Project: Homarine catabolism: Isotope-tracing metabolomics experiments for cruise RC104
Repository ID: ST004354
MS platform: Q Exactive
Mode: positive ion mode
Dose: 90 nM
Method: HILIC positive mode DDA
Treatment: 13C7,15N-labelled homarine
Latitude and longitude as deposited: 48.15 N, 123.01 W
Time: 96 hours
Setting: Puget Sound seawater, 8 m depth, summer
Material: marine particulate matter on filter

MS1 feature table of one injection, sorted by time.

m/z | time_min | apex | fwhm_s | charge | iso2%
361.9187 | 23.21 | 1.7e4 | 30 | - | -
501.9128 | 23.21 | 1.7e4 | 42 | - | -
123.0149 | 23.21 | 1.1e4 | 76 | - | -
314.9972 | 23.24 | 5.5e4 | 116 | 1 | -
200.0419 | 23.24 | 3.7e4 | 65 | - | -
67.0423 | 23.24 | 2.3e4 | 34 | - | -
496.9167 | 23.24 | 2.2e4 | 60 | - | -
415.9807 | 23.24 | 9.4e3 | 23 | - | -
241.0185 | 23.26 | 4.3e4 | 155 | - | -
512.8943 | 23.26 | 1.9e4 | 72 | - | -
224.0364 | 23.26 | 1.8e4 | 56 | - | -
122.6880 | 23.26 | 1.4e4 | 30 | - | -
142.0036 | 23.26 | 1.4e4 | 38 | - | -
352.9796 | 23.26 | 1.4e4 | 111 | - | -
434.9289 | 23.26 | 1.2e4 | 109 | - | -
523.8949 | 23.26 | 1.1e4 | 293 | - | -
315.0032 | 23.26 | 9.5e3 | 14 | - | -
98.9887 | 23.26 | 9.0e3 | 60 | - | -
102.1280 | 23.28 | 5.4e4 | 779 | - | -
157.9792 | 23.28 | 5.0e4 | 77 | - | -
156.9825 | 23.28 | 3.8e4 | 26 | - | -
186.0358 | 23.28 | 1.8e4 | 39 | - | -
168.0501 | 23.28 | 1.6e4 | 59 | - | -
226.0528 | 23.28 | 1.0e4 | 25 | - | -
194.0773 | 23.28 | 8.2e3 | 33 | - | -
184.0371 | 23.30 | 1.3e4 | 128 | - | -
123.0653 | 23.30 | 1.2e4 | 68 | - | -
439.9935 | 23.30 | 1.1e4 | 63 | - | -
663.8603 | 23.30 | 9.9e3 | 45 | - | -
329.9636 | 23.30 | 9.7e3 | 40 | - | -
198.0090 | 23.33 | 5.1e4 | 41 | - | -
233.9801 | 23.33 | 3.7e4 | 145 | - | -
497.9177 | 23.33 | 1.3e4 | 60 | - | -
242.9954 | 23.33 | 1.3e4 | 86 | - | -
330.9747 | 23.33 | 1.3e4 | 49 | - | -
398.9669 | 23.33 | 1.2e4 | 104 | - | -
327.9432 | 23.33 | 1.0e4 | 11 | - | -
186.0540 | 23.33 | 9.7e3 | 15 | - | -
99.0920 | 23.33 | 9.5e3 | 11 | - | -
224.9870 | 23.33 | 8.4e3 | 108 | - | -
241.0221 | 23.33 | 7.9e3 | 10 | - | -
167.0493 | 23.35 | 5.0e4 | 84 | - | -
227.0178 | 23.35 | 3.1e4 | 83 | - | -
207.0725 | 23.35 | 2.8e4 | 51 | - | -
201.0298 | 23.35 | 1.8e4 | 70 | - | -
166.0732 | 23.35 | 9.8e3 | 10 | - | -
416.9774 | 23.35 | 9.5e3 | 53 | - | -
254.9984 | 23.35 | 8.7e3 | 90 | - | -
304.9773 | 23.35 | 8.3e3 | 20 | - | -
91.0546 | 23.35 | 8.2e3 | 15 | - | -
153.0327 | 23.35 | 7.7e3 | 16 | - | -
247.9828 | 23.37 | 3.5e4 | 101 | - | -
301.9515 | 23.37 | 1.3e4 | 71 | - | -
128.0706 | 23.37 | 1.3e4 | 55 | - | -
274.9976 | 23.37 | 9.9e3 | 14 | - | -
178.0138 | 23.37 | 9.1e3 | 58 | - | -
228.1048 | 23.37 | 8.6e3 | 23 | - | -
498.9497 | 23.37 | 7.8e3 | 9 | - | -
184.0565 | 23.40 | 5.3e4 | 79 | 1 | -
201.0387 | 23.40 | 3.9e4 | 35 | - | -
167.0126 | 23.40 | 1.9e4 | 91 | - | -
222.0570 | 23.40 | 1.8e4 | 81 | - | -
185.0257 | 23.40 | 1.6e4 | 64 | - | -
165.0507 | 23.40 | 1.4e4 | 43 | - | -
66.0345 | 23.40 | 9.7e3 | 23 | - | -
115.5573 | 23.40 | 8.4e3 | 12 | - | -
130.1590 | 23.40 | 8.2e3 | 13 | - | -
214.1470 | 23.40 | 8.1e3 | 23 | - | -
314.0001 | 23.42 | 4.6e4 | 79 | - | -
271.0076 | 23.42 | 2.4e4 | 69 | - | -
95.0476 | 23.42 | 2.1e4 | 15 | - | -
184.0290 | 23.42 | 2.1e4 | 76 | - | -
300.9650 | 23.42 | 1.5e4 | 101 | - | -
245.0195 | 23.42 | 1.0e4 | 76 | - | -
648.8836 | 23.42 | 8.7e3 | 10 | - | -
647.8827 | 23.42 | 8.3e3 | 36 | - | -
324.9674 | 23.42 | 7.9e3 | 33 | - | -
172.1522 | 23.44 | 1.2e4 | 123 | - | -
495.8823 | 23.44 | 1.1e4 | 15 | - | -
137.1153 | 23.44 | 8.0e3 | 13 | - | -
77.0392 | 23.46 | 2.0e4 | 26 | - | -
75.0940 | 23.46 | 1.5e4 | 96 | - | -
148.1119 | 23.46 | 8.9e3 | 15 | - | -
436.3415 | 23.49 | 3.6e4 | 9 | - | -
256.9753 | 23.49 | 1.4e4 | 61 | - | -
111.5410 | 23.49 | 1.0e4 | 31 | - | -
74.0328 | 23.49 | 1.0e4 | 34 | - | -
222.0237 | 23.49 | 9.6e3 | 22 | - | -
159.0075 | 23.51 | 6.0e4 | 66 | - | -
125.0196 | 23.51 | 5.1e4 | 85 | - | -
159.0154 | 23.51 | 3.0e4 | 61 | - | -
141.0137 | 23.51 | 2.6e4 | 92 | - | -
142.0035 | 23.51 | 1.5e4 | 19 | - | -
122.6879 | 23.51 | 1.4e4 | 33 | - | -
214.9017 | 23.51 | 1.4e4 | 8 | - | -
123.3940 | 23.51 | 1.3e4 | 8 | - | -
201.0204 | 23.51 | 1.2e4 | 51 | - | -
167.0612 | 23.51 | 9.8e3 | 20 | - | -
273.9392 | 23.53 | 1.2e4 | 67 | - | -
257.9618 | 23.53 | 1.0e4 | 44 | - | -
